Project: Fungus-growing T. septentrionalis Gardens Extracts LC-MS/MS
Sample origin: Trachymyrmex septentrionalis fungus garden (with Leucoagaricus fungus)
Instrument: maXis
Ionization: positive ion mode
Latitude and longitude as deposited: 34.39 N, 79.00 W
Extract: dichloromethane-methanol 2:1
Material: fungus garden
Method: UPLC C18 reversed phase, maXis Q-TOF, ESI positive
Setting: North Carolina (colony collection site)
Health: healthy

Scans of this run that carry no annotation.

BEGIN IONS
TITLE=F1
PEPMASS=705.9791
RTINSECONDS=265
644.0124 100
645.0149 42
705.9886 38
602.0231 36
331.9113 20
688.9029 20
328.1524 16
343.1507 16
370.7461 15
622.1872 14
162.9186 13
419.4056 12
425.5069 12
341.0616 12
END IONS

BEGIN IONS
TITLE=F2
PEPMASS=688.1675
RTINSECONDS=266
133.0824 100
221.1384 35
177.1083 26
210.1141 15
102.0682 13
188.0984 11
117.0826 11
179.0309 11
166.0877 10
437.2386 10
218.0945 8
258.0839 8
245.1377 8
124.0802 7
END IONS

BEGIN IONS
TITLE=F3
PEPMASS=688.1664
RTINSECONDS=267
177.1102 100
133.0834 94
221.1309 34
146.0930 27
166.0951 25
117.0920 24
102.0631 22
613.3593 21
349.1861 19
511.0733 17
155.0934 17
164.1021 16
124.0809 15
603.3486 14
END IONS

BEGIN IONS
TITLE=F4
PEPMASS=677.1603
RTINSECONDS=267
133.0827 100
221.1416 28
166.0874 24
102.0653 21
155.0993 20
199.1229 20
124.0790 19
235.7851 19
134.0878 19
177.1088 19
611.3417 18
144.0734 17
160.0999 17
211.1176 17
END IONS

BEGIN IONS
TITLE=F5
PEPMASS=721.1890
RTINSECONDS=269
133.0830 100
177.1103 68
124.0762 38
221.1361 35
102.0666 27
168.1034 19
117.0898 15
175.0956 15
328.2119 14
131.0699 12
113.0596 12
410.0464 12
702.4207 12
111.0729 12
END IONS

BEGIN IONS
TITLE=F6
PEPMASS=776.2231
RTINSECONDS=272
133.0850 100
177.1140 49
146.0923 25
124.0805 23
199.0895 15
168.1039 12
111.0696 11
166.0934 11
649.9363 11
106.9586 10
303.1384 10
102.0711 9
317.1945 9
680.8658 9
END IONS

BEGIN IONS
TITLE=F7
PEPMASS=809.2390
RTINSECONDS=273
133.0849 100
177.1098 40
155.0921 21
124.0800 15
622.0279 14
221.1335 14
309.1875 11
102.0653 11
644.0182 11
113.0554 11
359.7366 10
437.2408 10
704.8140 10
199.1237 10
END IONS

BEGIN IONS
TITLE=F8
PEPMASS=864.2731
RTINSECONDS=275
133.0835 100
177.1123 44
113.0588 29
146.0925 25
134.0877 19
166.0858 18
254.1398 18
102.0629 16
221.1380 16
622.0247 16
440.2633 14
516.7255 14
190.1198 14
459.2721 13
END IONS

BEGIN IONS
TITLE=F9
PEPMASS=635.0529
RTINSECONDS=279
133.0847 100
177.1095 76
321.1187 30
155.0966 23
232.1264 19
525.2779 19
120.0746 18
510.6001 17
415.2125 17
312.2015 16
146.0937 15
594.9306 14
190.1200 14
199.1189 13
END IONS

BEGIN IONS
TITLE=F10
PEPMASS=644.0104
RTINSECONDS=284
602.0198 100
644.0083 76
133.0850 34
455.9760 25
339.2240 19
603.0211 18
619.9515 17
380.1859 17
639.9726 17
468.2439 16
166.0850 15
405.0704 15
419.2298 14
584.0195 14
END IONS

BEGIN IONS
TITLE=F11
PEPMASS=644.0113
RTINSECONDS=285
602.0235 100
133.0820 40
262.1256 29
540.0029 27
619.9714 25
639.9687 16
241.9861 16
207.9124 15
499.9877 15
436.0185 14
427.8698 14
139.1109 13
577.9615 13
276.9764 13
END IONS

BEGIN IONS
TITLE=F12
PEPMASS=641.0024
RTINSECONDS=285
602.0231 100
603.0220 14
168.1123 14
102.0659 11
583.1264 11
213.9147 10
342.0076 10
457.9101 10
626.0281 10
246.1516 9
602.9567 9
471.1826 9
459.2043 8
160.0014 8
END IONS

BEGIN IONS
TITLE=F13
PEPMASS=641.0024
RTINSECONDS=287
602.0283 100
177.1082 27
603.0275 26
329.9987 20
602.9623 19
435.9817 17
540.9461 17
359.0922 15
114.0579 15
581.9850 15
601.9086 15
487.1362 14
238.1588 13
321.0074 13
END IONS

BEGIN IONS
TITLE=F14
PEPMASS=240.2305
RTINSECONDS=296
240.2295 100
183.1733 15
95.0839 9
184.1727 8
178.1258 4
112.0721 3
238.1382 2
159.0983 1
109.0630 1
END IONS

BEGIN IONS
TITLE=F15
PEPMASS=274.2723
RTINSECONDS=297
274.2704 100
256.2614 28
106.0841 16
230.2486 13
257.2643 12
241.2288 11
212.9348 4
215.0600 4
193.1276 4
238.2475 4
143.0719 4
241.8798 4
240.2206 3
200.9673 3
END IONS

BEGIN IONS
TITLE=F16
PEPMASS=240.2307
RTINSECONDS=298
240.2299 100
183.1728 11
95.0838 7
178.1208 5
136.1093 3
97.1034 2
123.1100 2
109.0654 2
110.1008 2
200.9586 2
113.0891 2
165.1588 2
179.1344 2
208.0969 1
END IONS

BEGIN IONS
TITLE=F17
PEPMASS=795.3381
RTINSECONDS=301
409.1626 100
410.1714 13
667.6315 11
242.1266 10
177.1153 10
713.9194 9
216.9160 9
708.9139 8
701.1099 8
504.8985 7
602.0242 7
684.9814 7
639.9667 7
409.2468 7
END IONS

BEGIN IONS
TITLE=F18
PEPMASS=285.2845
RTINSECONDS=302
240.2328 100
254.2452 33
183.1695 26
240.2071 20
241.2332 16
130.8979 14
139.0703 13
202.0638 12
254.1864 11
241.2078 11
255.2533 11
240.2686 9
106.9088 8
249.1401 7
END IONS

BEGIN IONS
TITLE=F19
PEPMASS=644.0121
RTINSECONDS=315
644.0050 100
602.0137 57
151.0034 22
518.0010 17
623.9951 17
359.0052 16
265.9088 15
313.1930 15
538.0146 15
358.8084 15
330.9917 14
519.0122 13
539.9998 13
503.0241 13
END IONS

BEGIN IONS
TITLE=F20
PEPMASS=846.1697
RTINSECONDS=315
644.0125 100
225.1466 21
645.0123 19
185.0212 7
225.1042 6
308.9336 6
448.9284 6
643.9520 6
165.0336 5
688.0537 5
315.9482 5
611.0441 5
327.0207 4
662.8982 4
END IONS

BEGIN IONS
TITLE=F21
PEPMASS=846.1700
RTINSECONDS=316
644.0129 100
225.1493 20
645.0153 19
646.0159 10
622.0406 7
453.8796 7
538.9754 6
643.9070 6
187.0175 5
186.0861 5
525.2767 5
463.2259 4
772.8564 4
644.3102 4
END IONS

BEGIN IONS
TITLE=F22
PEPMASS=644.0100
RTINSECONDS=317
602.0282 100
644.0034 67
191.0153 19
637.9557 17
562.9943 15
639.9639 14
562.0082 13
244.1231 12
582.0227 12
133.0821 12
475.0028 12
553.0278 11
231.0333 11
206.9700 11
END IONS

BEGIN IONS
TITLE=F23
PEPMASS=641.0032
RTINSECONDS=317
602.0233 100
538.0055 21
582.0262 17
433.1413 16
148.9411 16
180.8873 16
496.9786 16
538.1605 16
455.9909 15
283.1248 15
413.9699 13
603.0276 13
602.9587 13
310.7636 13
END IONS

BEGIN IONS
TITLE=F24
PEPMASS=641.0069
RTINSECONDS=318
602.0359 100
603.0320 28
619.9523 27
604.0402 22
590.8423 17
475.4202 17
601.9688 17
539.9882 17
133.0865 17
422.2206 16
118.0003 15
139.0775 15
175.0332 13
333.0186 13
END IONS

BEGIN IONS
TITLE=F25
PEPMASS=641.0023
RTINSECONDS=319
602.0199 100
640.9971 37
538.0176 12
603.0184 10
255.1324 8
393.2372 8
250.1500 8
455.9901 8
501.1298 8
631.0096 8
477.1377 7
377.6547 7
409.1734 7
152.8881 7
END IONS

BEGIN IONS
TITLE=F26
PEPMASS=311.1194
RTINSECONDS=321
293.1059 100
119.0805 63
296.0995 54
193.1250 52
204.8411 52
231.0916 48
142.9383 46
309.0945 45
254.0970 37
286.1096 31
282.1120 24
170.1766 22
END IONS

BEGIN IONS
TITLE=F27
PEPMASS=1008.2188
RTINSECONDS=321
622.0381 100
621.9310 20
623.0435 14
945.7996 13
271.1100 12
553.9259 12
705.9803 11
946.9697 11
478.9840 11
920.9816 11
174.8743 10
299.8248 10
565.9042 10
387.1937 9
END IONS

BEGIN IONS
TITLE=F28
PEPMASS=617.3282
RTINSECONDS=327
540.0078 100
240.1720 71
558.0224 49
477.9896 38
170.0979 34
157.1010 29
248.9196 29
415.9770 28
349.9491 21
413.9893 21
354.9545 19
351.9503 17
455.9816 17
224.1465 17
END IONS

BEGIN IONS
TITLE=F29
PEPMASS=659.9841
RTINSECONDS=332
268.2625 100
329.3123 27
269.2672 20
330.3156 14
602.2885 4
542.2723 3
641.0083 3
384.8391 3
270.3099 3
351.2940 3
639.9772 3
325.1099 3
290.9341 2
292.7863 2
END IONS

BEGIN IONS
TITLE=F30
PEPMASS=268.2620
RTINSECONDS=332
268.2601 100
211.2057 12
123.1148 6
224.1420 5
183.0172 5
111.1177 4
104.0570 4
150.1355 3
210.9188 3
109.0977 3
130.9997 3
129.0660 2
END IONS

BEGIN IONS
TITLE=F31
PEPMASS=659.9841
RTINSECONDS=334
268.2628 100
329.3156 25
269.2621 12
330.3111 6
136.0732 4
639.9919 4
270.2706 4
176.1581 4
477.2116 3
368.1591 3
290.2419 3
191.9551 3
326.9280 3
494.9896 3
END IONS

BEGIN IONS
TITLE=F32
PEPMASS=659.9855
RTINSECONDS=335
268.2595 100
269.2654 91
329.3170 45
626.3463 17
344.9981 16
542.2843 15
329.0129 14
176.1275 14
325.1518 14
233.0673 13
382.1673 13
117.0876 12
327.1703 12
139.0729 11
END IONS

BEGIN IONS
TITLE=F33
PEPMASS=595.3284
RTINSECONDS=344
317.1378 100
335.1531 92
336.1516 47
353.1467 43
595.3337 30
318.1465 16
323.1684 16
539.2830 16
317.1835 15
338.1489 15
530.2994 15
346.9755 15
279.0830 14
307.0921 14
END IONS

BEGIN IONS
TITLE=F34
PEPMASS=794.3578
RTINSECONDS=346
735.3531 100
352.2284 63
172.0704 44
292.2043 35
674.3078 33
619.2897 33
523.1081 31
342.8628 31
693.9376 29
411.1427 29
413.4433 28
629.9207 28
495.2567 27
654.9631 27
END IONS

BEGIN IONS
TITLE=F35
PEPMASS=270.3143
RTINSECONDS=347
270.3125 100
158.1875 27
156.1681 5
254.2469 5
142.9720 4
144.1214 4
171.1168 3
151.8082 3
248.9336 3
228.1755 2
259.0934 1
159.1751 1
END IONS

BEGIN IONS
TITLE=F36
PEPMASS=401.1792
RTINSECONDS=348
136.9172 100
190.9518 80
172.9415 78
154.9308 60
337.1390 30
319.1267 24
165.0834 15
355.1529 12
192.8777 12
344.8764 11
267.1162 10
399.3743 8
340.3003 7
136.9921 7
END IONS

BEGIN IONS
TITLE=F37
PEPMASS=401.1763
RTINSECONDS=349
136.9210 100
154.9315 88
190.9509 88
172.9387 52
165.0874 47
337.1458 43
319.1273 33
208.9663 30
355.1482 26
115.9561 20
320.1306 19
138.0766 18
239.1667 17
191.0844 17
END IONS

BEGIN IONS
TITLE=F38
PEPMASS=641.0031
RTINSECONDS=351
602.0296 100
639.3010 67
325.1417 36
541.0793 34
267.1668 30
623.3431 29
641.0010 28
312.0661 26
603.0157 25
617.9797 24
639.4932 24
313.1859 23
543.4255 22
406.2414 21
END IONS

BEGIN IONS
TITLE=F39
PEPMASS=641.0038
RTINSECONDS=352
602.0253 100
622.0203 24
518.0107 19
639.2893 17
603.0264 16
325.1457 15
476.0918 14
411.0281 13
339.0379 13
177.1093 13
440.9069 13
339.1580 12
540.0475 12
219.1167 12
END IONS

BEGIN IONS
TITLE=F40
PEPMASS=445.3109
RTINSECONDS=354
445.3092 100
132.0361 16
206.0775 13
359.2577 8
385.2264 8
222.9996 8
125.0263 8
419.1859 8
346.8523 8
397.0360 8
324.7588 7
216.9124 7
208.8644 6
254.9741 6
END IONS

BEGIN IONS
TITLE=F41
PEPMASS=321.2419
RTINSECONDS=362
155.0604 100
143.0642 14
127.0587 14
186.8200 13
145.0618 12
144.0716 11
143.0441 11
257.2191 10
262.1408 10
286.2285 10
199.1551 9
296.9606 8
297.7321 8
152.1050 8
END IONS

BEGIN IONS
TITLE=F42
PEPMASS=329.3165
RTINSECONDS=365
268.2615 100
269.2649 23
174.0177 21
251.1345 16
229.1079 15
194.0699 15
226.8883 13
212.1463 13
210.1241 13
194.1531 12
296.2907 12
188.1150 11
107.1001 11
296.3278 10
END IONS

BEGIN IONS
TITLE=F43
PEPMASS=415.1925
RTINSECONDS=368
136.9202 100
154.9349 74
333.1424 58
172.9398 36
369.1658 34
208.9587 19
167.1005 17
190.9431 17
271.1962 16
181.1142 16
269.1776 15
387.1703 15
165.0853 14
396.1923 14
END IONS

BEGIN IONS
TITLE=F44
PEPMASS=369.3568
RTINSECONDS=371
310.3099 100
369.3548 68
311.3143 55
352.3272 41
231.0670 15
309.9860 14
309.3258 14
205.1289 13
308.2991 12
115.1054 12
256.2634 11
266.1010 10
310.2604 10
107.0786 10
END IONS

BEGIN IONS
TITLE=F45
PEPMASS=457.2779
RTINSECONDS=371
457.2742 100
172.9441 13
333.1482 12
366.2681 11
190.9505 10
334.1646 10
327.0090 10
339.1779 10
154.9295 8
164.9558 8
388.1721 8
211.1205 8
311.0074 8
351.1563 8
END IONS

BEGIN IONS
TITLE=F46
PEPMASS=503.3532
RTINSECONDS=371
503.3522 100
294.2456 17
263.8863 16
239.0923 16
369.1660 13
248.1586 11
283.2804 11
238.0670 10
365.1609 10
216.8561 10
402.1140 9
389.2336 9
288.9755 9
304.8624 8
END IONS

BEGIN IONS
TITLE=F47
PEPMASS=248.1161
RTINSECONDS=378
203.0272 100
185.0091 94
167.0010 43
221.0211 32
155.0385 24
141.0221 23
205.1048 18
202.9952 17
117.0542 17
203.0653 16
167.0243 16
221.1178 16
209.0732 15
159.0313 15
END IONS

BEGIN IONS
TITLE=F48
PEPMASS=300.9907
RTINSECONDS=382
165.9747 100
300.9884 72
166.9803 10
240.2305 7
298.3416 7
122.0008 4
138.9628 4
266.9982 4
167.9674 3
135.0153 3
183.9868 3
197.9457 3
108.0412 2
253.1921 2
END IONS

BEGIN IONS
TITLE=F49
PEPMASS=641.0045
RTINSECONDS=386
602.0236 100
255.2287 39
368.1725 32
461.2504 30
631.0250 29
133.0852 29
290.9873 29
115.0861 28
435.9681 28
519.3133 26
120.0845 25
309.0960 25
638.3232 25
489.0325 24
END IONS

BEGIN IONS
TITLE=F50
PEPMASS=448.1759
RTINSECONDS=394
404.1871 100
405.1896 42
448.1742 24
179.0940 15
230.0555 14
361.2014 13
171.0508 13
229.0789 12
156.0133 11
237.0595 10
169.0767 10
232.0328 10
241.0926 10
348.1385 10
END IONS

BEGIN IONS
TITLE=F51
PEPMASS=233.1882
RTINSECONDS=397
233.1873 100
217.1571 78
218.1613 22
201.1206 14
119.0825 8
143.0815 7
133.0643 7
121.1036 7
147.0913 6
209.0917 6
133.1008 6
145.1064 6
188.1120 6
133.0771 5
END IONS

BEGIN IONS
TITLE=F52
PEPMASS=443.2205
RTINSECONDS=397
155.0149 100
382.2073 58
175.0172 29
228.0659 25
210.0634 23
100.0409 21
198.0551 18
184.0510 16
156.0263 16
127.1495 16
272.0571 16
175.1376 14
273.0617 14
236.1294 11
END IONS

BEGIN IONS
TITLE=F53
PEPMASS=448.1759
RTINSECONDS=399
448.1766 100
404.1870 46
173.1303 40
191.1429 12
405.1915 10
300.0501 9
185.1328 6
255.2041 6
327.2287 4
406.1823 4
155.0139 4
175.1417 4
167.9904 4
166.0801 3
END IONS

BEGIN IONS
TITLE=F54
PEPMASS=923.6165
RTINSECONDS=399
323.1966 100
341.2061 76
324.2007 22
342.2104 15
320.1852 2
471.3013 2
325.2051 2
301.2088 2
623.4066 2
922.0052 2
341.1480 1
364.2216 1
470.7974 1
342.9579 1
END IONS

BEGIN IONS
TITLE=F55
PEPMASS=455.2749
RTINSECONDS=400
455.2765 100
393.1953 21
375.1810 5
393.1249 5
173.1300 5
154.0487 4
316.2604 4
148.9936 4
373.0797 4
381.1202 4
409.2354 4
220.1285 3
394.1227 3
257.2089 3
END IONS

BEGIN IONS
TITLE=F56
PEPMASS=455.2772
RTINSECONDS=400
455.2780 100
339.1617 17
184.0398 16
393.1962 14
165.0947 9
357.1748 9
228.0621 8
174.1353 8
259.1373 8
355.1227 7
239.0955 7
190.9612 7
197.1362 7
453.1586 7
END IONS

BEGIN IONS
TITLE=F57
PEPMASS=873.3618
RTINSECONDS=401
448.1756 100
449.1747 33
450.1877 15
404.1788 9
245.2262 5
317.1934 4
484.1757 4
355.1898 4
194.1072 3
471.2120 3
319.1695 3
237.1501 3
273.1617 3
380.1934 3
END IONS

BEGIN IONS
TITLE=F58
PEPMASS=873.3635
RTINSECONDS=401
448.1772 100
449.1764 27
404.1837 23
450.1777 18
405.1926 11
505.0685 9
301.2073 7
448.2584 7
452.1823 7
479.1555 6
605.3152 6
576.9619 6
238.1100 6
364.3277 6
END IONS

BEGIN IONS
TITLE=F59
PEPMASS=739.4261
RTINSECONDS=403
739.4282 100
448.1733 12
175.0927 6
318.1694 5
622.0287 5
631.4044 5
604.8522 4
646.3795 4
129.0459 4
632.3609 4
174.0145 4
646.8774 4
539.0694 4
232.1321 4
END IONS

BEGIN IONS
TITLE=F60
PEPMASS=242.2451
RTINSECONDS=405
242.2473 100
183.0779 23
95.0861 17
223.2050 16
153.0709 11
186.1752 9
237.0443 9
171.1140 8
210.2687 5
END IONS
